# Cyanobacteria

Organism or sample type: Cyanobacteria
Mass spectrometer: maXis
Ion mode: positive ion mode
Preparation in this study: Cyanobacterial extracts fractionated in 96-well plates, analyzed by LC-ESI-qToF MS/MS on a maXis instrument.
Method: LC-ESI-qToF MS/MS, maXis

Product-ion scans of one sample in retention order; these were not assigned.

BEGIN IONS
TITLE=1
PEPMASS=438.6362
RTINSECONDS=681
186.226 71
221.183 63
226.961 63
232.978 57
242.287 97
371.163 91
394.884 66
422.432 100
436.145 70
436.229 69
END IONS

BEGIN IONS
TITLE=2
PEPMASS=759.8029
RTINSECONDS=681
134.998 21
226.955 17
423.201 15
535.332 15
647.447 32
648.460 16
691.503 15
727.524 14
756.461 29
757.548 100
END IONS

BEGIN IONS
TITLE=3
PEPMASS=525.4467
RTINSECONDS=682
184.889 52
189.082 27
320.862 27
436.493 29
454.973 23
458.959 41
492.292 23
522.596 100
523.195 27
523.599 85
END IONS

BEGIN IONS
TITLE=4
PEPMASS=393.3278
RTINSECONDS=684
149.033 53
226.952 47
263.151 66
265.966 51
327.253 64
351.160 59
390.274 68
391.154 47
391.208 100
391.747 46
END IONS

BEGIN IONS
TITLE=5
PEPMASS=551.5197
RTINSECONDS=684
122.098 33
141.052 36
150.126 38
184.901 33
254.146 35
359.211 35
430.902 32
439.231 30
481.261 100
549.318 31
END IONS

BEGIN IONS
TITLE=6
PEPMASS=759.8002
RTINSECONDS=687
158.969 87
265.966 69
300.060 48
535.327 100
536.347 52
647.460 99
648.459 64
757.403 73
757.466 66
757.550 58
END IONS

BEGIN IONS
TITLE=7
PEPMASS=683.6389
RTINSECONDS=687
158.961 100
174.931 42
227.145 42
284.277 43
338.851 44
376.930 41
379.914 51
681.330 43
681.395 53
681.953 45
END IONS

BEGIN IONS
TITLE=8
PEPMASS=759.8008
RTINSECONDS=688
226.952 66
355.110 31
430.905 49
535.318 32
536.311 52
647.448 100
648.447 31
649.455 32
757.454 32
757.538 44
END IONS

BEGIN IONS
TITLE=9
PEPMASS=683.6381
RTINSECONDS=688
158.966 94
214.121 84
226.950 100
427.281 57
496.276 59
527.879 64
596.411 56
614.363 62
663.447 57
664.464 83
END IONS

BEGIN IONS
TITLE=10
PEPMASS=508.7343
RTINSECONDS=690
129.990 46
155.067 45
226.953 82
276.174 70
421.176 47
441.309 77
442.305 66
459.310 43
469.329 100
505.362 53
END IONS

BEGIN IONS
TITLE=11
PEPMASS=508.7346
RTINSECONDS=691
226.949 60
254.953 59
424.172 46
435.246 47
439.149 52
441.295 100
464.523 43
469.329 67
475.303 51
505.332 58
END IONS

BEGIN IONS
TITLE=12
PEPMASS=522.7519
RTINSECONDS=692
150.126 46
184.889 100
189.123 46
216.922 51
325.165 46
388.854 47
420.928 59
463.484 52
491.428 50
520.575 54
END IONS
